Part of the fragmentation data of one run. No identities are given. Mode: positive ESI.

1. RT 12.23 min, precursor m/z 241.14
127.115 [25]
147.087 [28]
155.160 [23]
162.901 [25]
165.018 [35]
169.053 [20]
176.926 [46]
181.108 [84]
181.994 [21]
183.099 [27]
195.000 [86]
197.008 [48]
199.039 [25]
205.061 [160]
209.151 [21]
213.027 [80]
223.006 [999]
224.109 [38]

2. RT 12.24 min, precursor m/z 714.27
414.089 [71]
532.349 [81]
538.391 [45]
550.386 [159]
568.290 [744]
586.390 [934]
597.214 [48]
651.353 [66]
652.111 [45]
660.955 [51]
668.197 [46]
669.438 [70]
670.188 [121]
678.001 [88]
678.559 [63]
695.183 [88]
696.099 [999]
697.082 [270]

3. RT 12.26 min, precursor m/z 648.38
283.186 [27]
305.252 [22]
327.105 [32]
349.091 [49]
393.193 [66]
437.136 [142]
568.230 [24]
586.109 [21]
604.202 [37]
612.147 [55]
612.918 [41]
621.359 [23]
630.198 [404]
631.172 [999]

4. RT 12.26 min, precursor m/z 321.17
180.055 [40]
243.044 [23]
245.142 [26]
247.246 [32]
257.126 [52]
259.310 [32]
261.064 [96]
267.248 [21]
275.061 [153]
276.168 [36]
277.162 [41]
279.179 [35]
284.969 [124]
291.072 [22]
293.064 [58]
302.115 [41]
303.089 [999]
303.999 [65]

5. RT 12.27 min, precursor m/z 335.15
119.063 [33]
247.127 [28]
255.097 [42]
257.176 [45]
271.048 [56]
273.120 [38]
275.116 [51]
276.076 [27]
289.077 [150]
290.082 [32]
291.281 [51]
293.116 [26]
299.223 [195]
306.988 [58]
308.090 [24]
316.295 [25]
317.010 [999]
318.039 [88]

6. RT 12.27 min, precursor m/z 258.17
75.949 [410]
122.942 [225]
147.106 [142]
158.089 [93]
165.096 [116]
182.948 [134]
187.043 [138]
198.009 [113]
212.093 [256]
213.056 [125]
214.140 [234]
216.128 [112]
222.083 [98]
223.116 [144]
226.131 [96]
230.076 [356]
240.115 [999]
240.984 [630]

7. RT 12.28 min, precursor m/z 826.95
372.074 [60]
402.014 [75]
611.201 [65]
671.228 [77]
714.181 [72]
739.374 [69]
742.962 [76]
764.205 [90]
765.273 [164]
780.314 [78]
781.933 [120]
782.887 [59]
790.150 [237]
795.237 [152]
801.794 [79]
808.187 [999]
809.087 [922]
817.618 [176]

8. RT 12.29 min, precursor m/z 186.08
125.966 [215]
126.863 [75]
127.997 [69]
130.094 [37]
138.092 [102]
140.003 [91]
141.930 [110]
143.974 [232]
149.976 [26]
155.838 [25]
158.076 [63]
164.997 [46]
167.997 [999]
168.942 [143]

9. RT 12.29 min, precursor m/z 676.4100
261.102 [138]
283.220 [116]
287.222 [55]
305.295 [107]
349.206 [113]
393.233 [357]
437.139 [280]
578.456 [58]
596.352 [54]
613.055 [94]
630.151 [70]
631.127 [496]
632.111 [72]
639.654 [104]
640.210 [75]
652.234 [51]
658.145 [999]
658.980 [243]

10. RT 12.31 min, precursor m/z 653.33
287.150 [49]
389.209 [94]
426.187 [48]
433.241 [119]
545.209 [75]
558.209 [43]
565.276 [100]
572.023 [49]
591.516 [45]
607.229 [118]
609.133 [78]
617.177 [133]
617.896 [41]
621.087 [83]
631.272 [60]
635.095 [999]
636.111 [229]
644.654 [91]

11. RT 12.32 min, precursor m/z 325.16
237.219 [31]
247.198 [27]
261.211 [39]
265.223 [62]
266.217 [25]
267.085 [54]
268.098 [716]
269.118 [364]
271.051 [30]
278.989 [235]
280.074 [56]
281.153 [90]
289.004 [137]
293.077 [36]
297.095 [84]
306.363 [29]
307.064 [999]
308.143 [96]

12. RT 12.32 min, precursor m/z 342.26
123.028 [85]
139.985 [236]
184.956 [29]
213.151 [36]
268.145 [29]
279.169 [65]
282.115 [62]
283.201 [36]
296.205 [105]
297.101 [149]
298.116 [193]
299.186 [29]
300.160 [66]
305.966 [47]
307.090 [96]
314.219 [43]
324.171 [999]
325.126 [430]

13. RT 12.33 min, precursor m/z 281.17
196.847 [31]
203.206 [27]
205.084 [25]
207.093 [48]
217.188 [53]
218.951 [25]
220.224 [24]
221.047 [81]
225.143 [31]
235.042 [186]
236.110 [61]
237.192 [52]
239.080 [30]
245.035 [111]
249.077 [24]
253.080 [67]
263.075 [999]
263.950 [64]

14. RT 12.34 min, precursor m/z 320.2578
112.105 [24]
180.124 [999]
274.196 [63]
276.183 [34]
292.130 [21]
302.123 [238]
303.062 [33]

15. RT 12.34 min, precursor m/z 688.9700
524.349 [116]
526.208 [165]
609.213 [104]
626.154 [119]
627.201 [94]
634.341 [113]
642.106 [101]
644.130 [327]
645.126 [127]
651.756 [99]
652.286 [275]
653.210 [262]
657.209 [81]
669.676 [215]
670.370 [999]
671.182 [882]
679.379 [105]
680.698 [86]

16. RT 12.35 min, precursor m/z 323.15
180.214 [26]
181.047 [29]
201.021 [38]
221.157 [23]
245.048 [29]
258.945 [44]
263.177 [106]
265.190 [66]
269.120 [29]
277.090 [167]
278.223 [39]
279.088 [45]
281.084 [39]
287.069 [164]
291.054 [50]
295.168 [44]
305.106 [999]
306.123 [173]

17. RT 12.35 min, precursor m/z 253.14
165.067 [43]
177.170 [29]
179.207 [43]
189.035 [45]
191.144 [38]
193.154 [60]
194.149 [28]
197.232 [29]
207.097 [128]
208.129 [69]
209.143 [39]
211.059 [41]
217.088 [108]
221.101 [35]
225.136 [88]
234.129 [33]
235.055 [999]
235.989 [38]

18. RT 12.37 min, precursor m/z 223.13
122.888 [44]
135.004 [52]
144.980 [40]
149.013 [64]
153.002 [59]
159.063 [77]
163.043 [273]
164.041 [42]
164.998 [295]
167.147 [58]
177.056 [208]
178.994 [77]
181.067 [443]
186.983 [61]
195.126 [157]
204.061 [73]
205.102 [999]
206.054 [61]

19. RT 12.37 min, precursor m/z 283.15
155.053 [35]
211.052 [42]
214.159 [41]
218.916 [33]
223.144 [100]
237.118 [117]
238.163 [62]
239.135 [76]
239.934 [31]
240.983 [43]
246.968 [103]
251.205 [43]
251.877 [30]
255.078 [99]
261.940 [32]
264.149 [30]
265.029 [999]
266.035 [81]

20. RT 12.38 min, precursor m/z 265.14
159.112 [22]
169.149 [27]
178.933 [23]
187.094 [35]
190.909 [34]
201.113 [25]
203.178 [28]
205.151 [92]
207.079 [52]
208.932 [35]
219.048 [166]
220.228 [21]
220.991 [70]
223.160 [28]
229.142 [134]
237.067 [78]
247.050 [999]
248.165 [96]

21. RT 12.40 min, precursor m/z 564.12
382.173 [142]
400.250 [999]
401.158 [60]
402.234 [97]
436.314 [100]
501.243 [21]
502.189 [34]
519.250 [55]
520.049 [22]
521.144 [27]
527.164 [66]
528.128 [355]
529.092 [42]
532.348 [33]
545.154 [250]
546.157 [314]
547.013 [44]

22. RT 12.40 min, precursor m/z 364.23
156.038 [148]
174.178 [31]
218.058 [152]
260.211 [999]
318.038 [35]
319.121 [39]
320.195 [23]
322.112 [114]
328.054 [35]
345.033 [22]
346.072 [260]
347.020 [92]

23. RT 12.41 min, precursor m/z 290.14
108.961 [94]
151.072 [88]
169.218 [69]
201.068 [144]
202.925 [50]
216.078 [45]
229.992 [55]
234.107 [168]
243.979 [155]
245.078 [58]
246.132 [49]
248.197 [51]
253.933 [91]
257.970 [70]
262.208 [112]
271.027 [81]
272.033 [955]
273.012 [999]

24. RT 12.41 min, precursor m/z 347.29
156.104 [46]
174.127 [566]
214.127 [539]
231.019 [32]
257.075 [36]
273.046 [40]
283.230 [78]
285.172 [60]
287.194 [69]
301.091 [290]
302.075 [73]
303.177 [84]
304.037 [35]
305.276 [28]
311.147 [117]
315.218 [30]
329.123 [999]
330.164 [161]

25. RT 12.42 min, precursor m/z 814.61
413.288 [64]
521.698 [68]
542.386 [65]
674.701 [75]
681.253 [84]
732.085 [93]
734.616 [86]
753.282 [136]
768.306 [95]
769.645 [120]
770.254 [168]
778.225 [317]
778.794 [224]
783.051 [113]
783.989 [81]
796.220 [999]
796.969 [167]
805.807 [155]

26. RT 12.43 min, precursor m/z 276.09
212.076 [33]
214.189 [46]
215.082 [106]
216.061 [119]
220.086 [39]
229.188 [70]
230.153 [349]
231.114 [95]
232.159 [74]
233.160 [56]
234.113 [97]
240.089 [139]
244.231 [49]
246.204 [92]
248.098 [175]
257.073 [192]
258.104 [999]
259.138 [165]

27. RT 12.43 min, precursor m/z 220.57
137.004 [53]
147.039 [73]
158.980 [69]
160.085 [51]
161.088 [102]
162.016 [47]
163.004 [90]
174.167 [128]
175.102 [179]
176.090 [79]
177.200 [115]
178.022 [201]
179.097 [199]
192.056 [213]
193.096 [233]
202.000 [937]
203.016 [999]
203.973 [204]

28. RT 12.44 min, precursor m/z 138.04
68.934 [176]
81.977 [51]
83.113 [22]
95.973 [999]
96.865 [441]
108.962 [66]
109.974 [471]
120.032 [432]
120.947 [156]

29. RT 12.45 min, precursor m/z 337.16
249.225 [25]
273.073 [58]
274.054 [50]
277.068 [51]
279.066 [22]
283.088 [22]
291.068 [169]
292.057 [79]
293.281 [32]
295.106 [39]
301.092 [154]
305.168 [29]
307.048 [21]
309.164 [27]
309.890 [23]
319.038 [999]
320.010 [91]

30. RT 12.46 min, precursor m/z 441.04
334.061 [33]
368.265 [54]
369.094 [38]
372.324 [41]
376.242 [31]
377.026 [147]
394.328 [31]
395.099 [173]
396.149 [65]
397.253 [71]
404.187 [77]
405.142 [167]
406.016 [62]
413.065 [56]
422.186 [639]
423.087 [999]
424.096 [82]
431.798 [38]

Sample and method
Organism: Spheciospongia vesparium
Acquired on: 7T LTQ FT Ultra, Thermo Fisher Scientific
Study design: Dissolved organic matter in reef seawater was profiled to test how sponge metabolism changes its composition. Seawater entering (inhalant) and exiting (exhalent) two Caribbean sponge species was compared with off reef seawater.
Material: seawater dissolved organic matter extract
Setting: near-shore hard bottom reef
Treatment: exhalent seawater
Method: reverse phase LC, positive ESI, FT-ICR
Dataset: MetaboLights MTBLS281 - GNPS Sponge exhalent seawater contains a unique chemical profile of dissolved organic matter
